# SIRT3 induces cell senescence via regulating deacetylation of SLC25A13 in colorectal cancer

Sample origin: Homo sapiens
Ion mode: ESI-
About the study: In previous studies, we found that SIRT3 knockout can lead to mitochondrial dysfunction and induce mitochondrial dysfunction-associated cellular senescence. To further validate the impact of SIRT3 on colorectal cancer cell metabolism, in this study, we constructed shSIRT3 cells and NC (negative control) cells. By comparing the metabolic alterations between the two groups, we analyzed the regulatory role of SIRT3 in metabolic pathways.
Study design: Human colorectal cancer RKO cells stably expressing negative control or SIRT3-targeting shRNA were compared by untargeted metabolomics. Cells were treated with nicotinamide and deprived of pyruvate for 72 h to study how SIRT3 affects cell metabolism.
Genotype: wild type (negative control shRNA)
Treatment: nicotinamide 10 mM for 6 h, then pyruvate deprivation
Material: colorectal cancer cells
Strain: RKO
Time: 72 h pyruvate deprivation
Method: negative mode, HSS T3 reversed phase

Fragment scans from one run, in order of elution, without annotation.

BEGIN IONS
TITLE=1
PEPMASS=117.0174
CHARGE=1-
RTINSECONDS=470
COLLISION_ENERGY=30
59.0121 7
71.0482 4
72.0073 8
73.0277 100
74.0229 15
74.0309 3
99.0070 10
99.9239 18
100.9237 3
117.0175 24
END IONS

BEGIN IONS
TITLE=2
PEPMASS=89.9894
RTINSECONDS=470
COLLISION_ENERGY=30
60.9913 100
61.9947 49
62.9955 34
69.0804 42
72.0153 11
76.0675 7
89.9897 83
END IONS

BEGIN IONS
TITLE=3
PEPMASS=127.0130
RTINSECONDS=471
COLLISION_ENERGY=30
82.0278 24
83.0117 4
83.0484 7
84.0435 8
87.0069 4
127.0128 100
END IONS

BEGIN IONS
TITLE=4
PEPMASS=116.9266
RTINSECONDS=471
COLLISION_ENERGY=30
59.0121 4
71.0483 3
72.0073 5
73.0277 74
74.0229 8
74.0310 3
99.0069 7
99.9239 12
116.9266 100
END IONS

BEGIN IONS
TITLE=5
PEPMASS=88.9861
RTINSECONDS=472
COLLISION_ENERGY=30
60.9913 100
71.0121 3
87.0071 4
88.9861 58
END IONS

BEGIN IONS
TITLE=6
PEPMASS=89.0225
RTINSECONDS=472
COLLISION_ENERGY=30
59.0119 2
60.9913 59
61.9948 1
71.0119 2
87.0068 2
89.0225 100
END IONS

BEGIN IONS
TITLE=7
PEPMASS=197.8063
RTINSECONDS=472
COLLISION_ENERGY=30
103.9184 7
122.8925 2
141.9107 3
160.8403 32
162.8373 89
197.8063 100
END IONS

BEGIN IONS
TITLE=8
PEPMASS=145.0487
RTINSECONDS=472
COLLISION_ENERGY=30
51.0226 6
54.9476 6
73.0274 7
83.0483 88
87.9233 7
95.0120 6
99.0795 14
101.0589 100
102.0329 54
102.0540 14
102.0623 8
118.0282 12
137.0513 6
145.0484 64
END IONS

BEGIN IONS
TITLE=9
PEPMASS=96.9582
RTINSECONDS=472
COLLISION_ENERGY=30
78.9571 100
96.9582 23
END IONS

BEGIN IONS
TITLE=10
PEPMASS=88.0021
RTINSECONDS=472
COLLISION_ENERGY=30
60.9913 100
71.0120 4
END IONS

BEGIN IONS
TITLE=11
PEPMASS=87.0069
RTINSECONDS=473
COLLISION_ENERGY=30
51.2947 2
53.0868 2
53.1296 2
59.0120 3
66.4821 2
70.1312 4
87.0069 100
END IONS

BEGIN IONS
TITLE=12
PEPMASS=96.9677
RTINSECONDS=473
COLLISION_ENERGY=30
78.9571 100
96.9678 18
END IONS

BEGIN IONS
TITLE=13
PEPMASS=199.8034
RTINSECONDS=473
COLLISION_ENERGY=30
88.9862 7
103.9182 6
110.9681 15
124.8893 2
139.1107 2
143.9075 2
162.8373 59
164.8343 59
199.8033 100
END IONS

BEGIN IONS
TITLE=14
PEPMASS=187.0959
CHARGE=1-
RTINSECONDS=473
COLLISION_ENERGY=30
57.0327 4
59.0119 6
61.9864 5
78.9571 4
87.9233 4
97.0638 5
99.9240 12
115.9188 6
116.9265 5
123.9451 3
125.0952 100
125.8712 24
126.0986 5
141.8663 40
143.1055 4
157.8613 13
159.8771 26
169.0848 4
187.0957 82
END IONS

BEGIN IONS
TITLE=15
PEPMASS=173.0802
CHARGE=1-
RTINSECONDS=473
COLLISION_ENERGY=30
59.0121 15
61.9865 8
83.0482 6
99.9236 2
111.0796 100
112.0830 6
115.9188 9
127.1107 7
128.8762 9
129.0901 9
154.9455 6
155.0696 5
173.0802 77
END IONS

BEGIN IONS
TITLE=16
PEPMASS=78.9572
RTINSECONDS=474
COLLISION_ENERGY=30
63.9608 2
78.9572 100
END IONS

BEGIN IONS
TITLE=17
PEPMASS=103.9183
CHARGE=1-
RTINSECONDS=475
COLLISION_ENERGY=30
59.0119 2
71.0173 1
72.9913 15
74.0229 6
75.0069 15
87.9235 2
103.9183 100
END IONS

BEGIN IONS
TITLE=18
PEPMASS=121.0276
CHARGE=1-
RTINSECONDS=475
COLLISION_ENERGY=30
61.9866 2
93.0328 1
94.0279 15
108.0197 1
121.0276 100
END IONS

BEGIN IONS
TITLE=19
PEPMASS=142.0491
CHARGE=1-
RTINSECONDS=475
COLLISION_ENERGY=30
68.9182 35
68.9214 5
89.0252 5
114.0542 6
142.0493 100
END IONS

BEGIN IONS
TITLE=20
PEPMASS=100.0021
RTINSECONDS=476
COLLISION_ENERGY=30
55.0170 4
57.0329 55
59.0118 20
59.9550 3
71.0119 5
72.9912 32
73.0277 29
83.0116 4
100.0022 100
END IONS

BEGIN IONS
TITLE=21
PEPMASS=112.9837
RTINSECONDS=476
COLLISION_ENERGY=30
68.9939 100
69.0328 25
71.0118 4
72.0071 3
85.0276 15
112.9835 4
END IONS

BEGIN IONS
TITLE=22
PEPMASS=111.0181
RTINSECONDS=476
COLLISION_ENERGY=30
67.0172 1
67.0282 1
68.0122 1
70.0045 1
70.0077 1
70.0276 1
83.0120 1
104.0135 1
111.0181 100
END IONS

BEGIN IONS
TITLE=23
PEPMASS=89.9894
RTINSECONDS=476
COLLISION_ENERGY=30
57.0766 9
60.9912 96
61.9946 89
62.9954 63
69.0779 25
69.0815 22
89.9894 100
END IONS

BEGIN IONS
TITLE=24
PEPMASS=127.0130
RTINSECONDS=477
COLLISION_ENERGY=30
60.9206 5
69.0132 32
82.0279 34
83.0482 6
84.0436 12
89.1264 5
100.0385 5
127.0130 100
END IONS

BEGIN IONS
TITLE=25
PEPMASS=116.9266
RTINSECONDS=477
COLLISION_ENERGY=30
59.0121 4
68.9918 2
71.0483 2
72.0072 5
73.0277 86
74.0229 10
74.0307 2
99.0069 8
99.9239 14
100.9240 2
116.9266 100
END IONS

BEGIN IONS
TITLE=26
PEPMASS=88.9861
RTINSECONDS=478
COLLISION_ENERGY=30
60.9913 100
71.0119 8
88.9861 54
END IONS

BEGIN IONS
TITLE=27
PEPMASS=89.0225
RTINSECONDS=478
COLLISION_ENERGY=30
60.9913 47
71.0119 2
87.0072 2
89.0225 100
END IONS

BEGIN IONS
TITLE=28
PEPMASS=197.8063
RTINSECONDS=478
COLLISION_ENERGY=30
103.9184 7
122.8923 2
141.9105 3
160.8403 32
162.8373 83
197.8063 100
END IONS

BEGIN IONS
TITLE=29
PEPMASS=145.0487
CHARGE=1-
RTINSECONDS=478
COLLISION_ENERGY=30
59.0121 11
73.0677 6
83.0484 91
99.0796 12
101.0590 100
102.0330 56
102.0538 23
128.0336 8
145.0484 58
END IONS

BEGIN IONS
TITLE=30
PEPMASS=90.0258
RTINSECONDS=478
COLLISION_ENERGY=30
60.9913 21
61.9947 16
62.9955 4
90.0259 100
END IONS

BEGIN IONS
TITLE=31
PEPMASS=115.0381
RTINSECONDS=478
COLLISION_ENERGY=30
59.0121 69
71.0482 48
72.0072 13
72.0436 51
74.0228 100
88.0384 66
97.0273 9
97.9292 9
98.0227 77
99.9239 38
115.0383 52
END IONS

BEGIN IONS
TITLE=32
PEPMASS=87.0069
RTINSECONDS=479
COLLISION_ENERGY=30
56.8011 2
59.0120 3
60.8392 2
70.1312 3
73.1605 2
84.1518 2
84.7439 2
87.0069 100
END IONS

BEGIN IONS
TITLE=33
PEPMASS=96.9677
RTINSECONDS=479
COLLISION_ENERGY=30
78.9572 100
96.9678 19
END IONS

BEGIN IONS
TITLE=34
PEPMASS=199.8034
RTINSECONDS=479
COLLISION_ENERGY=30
88.9862 7
103.9183 5
110.9681 16
124.8894 1
139.1106 2
143.9077 3
156.1013 2
162.8373 60
163.8384 1
164.8344 55
199.8034 100
END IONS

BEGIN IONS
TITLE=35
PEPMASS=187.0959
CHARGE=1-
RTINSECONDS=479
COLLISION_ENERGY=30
59.0121 6
61.9865 4
78.9571 3
87.9233 4
97.0641 5
99.9238 10
115.9187 5
116.9265 4
123.9444 3
125.0953 100
125.8714 14
126.0988 6
141.8664 23
143.1057 3
143.8969 3
157.8610 9
159.8769 16
159.8918 3
169.0854 5
187.0959 82
END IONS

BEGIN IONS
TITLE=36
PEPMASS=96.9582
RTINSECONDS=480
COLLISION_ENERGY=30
78.9572 100
96.9582 21
END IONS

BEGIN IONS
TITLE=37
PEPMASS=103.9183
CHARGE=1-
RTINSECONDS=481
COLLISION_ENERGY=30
59.0120 5
71.0216 1
72.0072 2
72.9913 18
74.0229 5
75.0069 17
87.9230 2
103.9183 100
END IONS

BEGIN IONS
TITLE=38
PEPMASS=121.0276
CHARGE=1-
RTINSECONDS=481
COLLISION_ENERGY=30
61.9865 1
66.0330 1
93.0325 1
94.0280 17
108.0198 1
121.0276 100
END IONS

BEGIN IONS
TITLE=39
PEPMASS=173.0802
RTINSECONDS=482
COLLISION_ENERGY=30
57.0329 2
59.0121 13
61.9865 3
83.0481 2
111.0430 3
111.0796 100
112.0830 7
115.9187 6
127.1109 5
128.8760 8
129.0901 8
154.9453 5
155.0695 3
173.0802 79
END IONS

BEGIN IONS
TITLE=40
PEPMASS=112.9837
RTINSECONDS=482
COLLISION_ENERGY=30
57.0326 3
68.9938 100
69.0328 24
70.0279 3
71.0118 3
85.0275 16
86.0229 2
112.9842 4
END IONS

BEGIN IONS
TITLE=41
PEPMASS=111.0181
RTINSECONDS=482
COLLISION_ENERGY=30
67.0171 1
67.0283 1
68.0122 1
70.0078 1
83.0123 1
111.0181 100
END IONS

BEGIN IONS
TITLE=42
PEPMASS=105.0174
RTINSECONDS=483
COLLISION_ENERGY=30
59.0120 10
72.9912 43
75.0068 42
87.9234 21
105.0174 100
END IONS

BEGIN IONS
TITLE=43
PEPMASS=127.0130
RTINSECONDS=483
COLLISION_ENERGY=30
51.9589 6
82.0279 38
83.0482 8
84.0435 10
127.0129 100
END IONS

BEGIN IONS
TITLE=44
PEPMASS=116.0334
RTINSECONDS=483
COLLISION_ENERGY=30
59.0121 5
69.0135 3
71.0483 4
72.0437 4
73.0277 100
74.0229 6
88.0386 4
98.0231 5
99.0068 9
99.9239 17
116.0334 13
END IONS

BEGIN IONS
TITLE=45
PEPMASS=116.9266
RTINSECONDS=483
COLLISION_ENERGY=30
59.0121 5
71.0484 3
72.0072 5
73.0277 100
74.0229 10
74.0310 3
99.0070 9
99.9240 13
116.9266 96
END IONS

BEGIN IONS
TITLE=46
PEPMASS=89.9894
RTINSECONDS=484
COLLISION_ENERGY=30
60.9913 100
61.9946 55
62.9956 57
71.0236 7
89.9896 98
END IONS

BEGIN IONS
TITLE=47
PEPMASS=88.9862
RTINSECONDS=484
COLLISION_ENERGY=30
60.9913 100
71.0119 4
87.0070 3
88.9861 58
END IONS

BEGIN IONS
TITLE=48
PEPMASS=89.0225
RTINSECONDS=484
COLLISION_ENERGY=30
59.0121 1
60.9913 56
65.9529 1
71.0119 4
87.0069 2
89.0225 100
END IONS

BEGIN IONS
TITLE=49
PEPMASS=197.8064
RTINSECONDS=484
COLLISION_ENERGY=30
103.9183 7
122.8923 2
141.9107 3
160.8403 32
162.8373 86
197.8063 100
END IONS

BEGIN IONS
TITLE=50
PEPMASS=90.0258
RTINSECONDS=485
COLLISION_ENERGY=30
60.9913 25
61.9948 19
62.9955 10
72.0151 2
90.0258 100
END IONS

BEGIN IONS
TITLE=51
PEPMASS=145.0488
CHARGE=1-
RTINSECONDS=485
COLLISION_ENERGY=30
59.0120 6
62.9442 4
80.0946 4
83.0483 77
88.0805 4
99.0795 24
101.0589 100
102.0331 39
102.0544 7
102.0614 6
118.0280 6
145.0483 37
END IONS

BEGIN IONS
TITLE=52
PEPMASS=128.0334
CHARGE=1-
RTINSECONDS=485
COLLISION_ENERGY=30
82.0279 2
84.0438 1
85.0276 10
101.0225 3
128.0334 100
END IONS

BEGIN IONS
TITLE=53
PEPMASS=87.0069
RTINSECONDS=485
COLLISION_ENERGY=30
54.8635 2
59.0119 3
63.3267 2
68.5798 2
69.2513 11
87.0069 100
END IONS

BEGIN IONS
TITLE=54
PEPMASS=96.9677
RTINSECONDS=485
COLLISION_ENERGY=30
78.9572 100
96.9678 17
END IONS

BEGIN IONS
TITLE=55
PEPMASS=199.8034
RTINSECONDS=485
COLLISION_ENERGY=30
88.9862 4
103.9183 4
110.9680 11
124.8893 2
139.1109 2
143.9075 2
156.1011 2
162.8373 64
164.8344 59
199.8034 100
END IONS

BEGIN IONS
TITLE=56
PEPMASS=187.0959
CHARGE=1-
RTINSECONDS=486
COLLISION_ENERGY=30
59.0119 4
61.9864 5
78.9571 4
87.9233 4
97.0640 6
99.9239 11
115.9186 5
116.9264 4
123.9445 3
125.0953 100
125.8713 15
126.0987 7
141.8662 27
143.1057 3
157.8616 10
159.8768 19
159.8917 4
169.0848 4
187.0958 78
END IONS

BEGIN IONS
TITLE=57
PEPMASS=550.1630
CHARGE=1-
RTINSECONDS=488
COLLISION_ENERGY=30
135.0293 34
150.0403 50
267.0724 100
268.0752 8
282.0832 61
283.0863 5
END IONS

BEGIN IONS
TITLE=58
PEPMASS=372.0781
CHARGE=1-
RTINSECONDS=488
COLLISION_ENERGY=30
60.9913 8
78.9572 6
88.9862 100
96.9676 4
125.0449 6
128.0334 19
132.0284 3
150.0404 4
171.0052 3
223.0463 3
241.0557 3
282.0820 5
338.1357 2
END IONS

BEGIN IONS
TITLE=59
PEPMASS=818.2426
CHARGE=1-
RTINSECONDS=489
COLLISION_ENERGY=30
135.0292 15
150.0402 19
267.0724 100
268.0752 7
282.0831 52
283.0860 4
END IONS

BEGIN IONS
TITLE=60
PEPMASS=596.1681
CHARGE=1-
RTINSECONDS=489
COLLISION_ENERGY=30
66.9811 10
68.9538 82
74.9762 12
78.9570 28
96.9673 14
128.0332 14
135.0300 12
251.0106 11
267.0732 26
282.0826 27
328.0436 100
355.2464 11
END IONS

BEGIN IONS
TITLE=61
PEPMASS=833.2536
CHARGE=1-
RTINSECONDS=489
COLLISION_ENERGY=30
135.0293 6
150.0403 38
267.0723 34
268.0756 2
282.0832 100
283.0901 5
END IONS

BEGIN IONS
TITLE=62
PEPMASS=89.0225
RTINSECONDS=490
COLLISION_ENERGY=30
59.0120 1
60.9913 14
71.0119 3
87.0069 2
89.0225 100
END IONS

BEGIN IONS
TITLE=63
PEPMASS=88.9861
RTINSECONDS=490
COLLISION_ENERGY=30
59.0119 17
60.9913 100
71.0119 25
87.0070 17
88.9861 64
END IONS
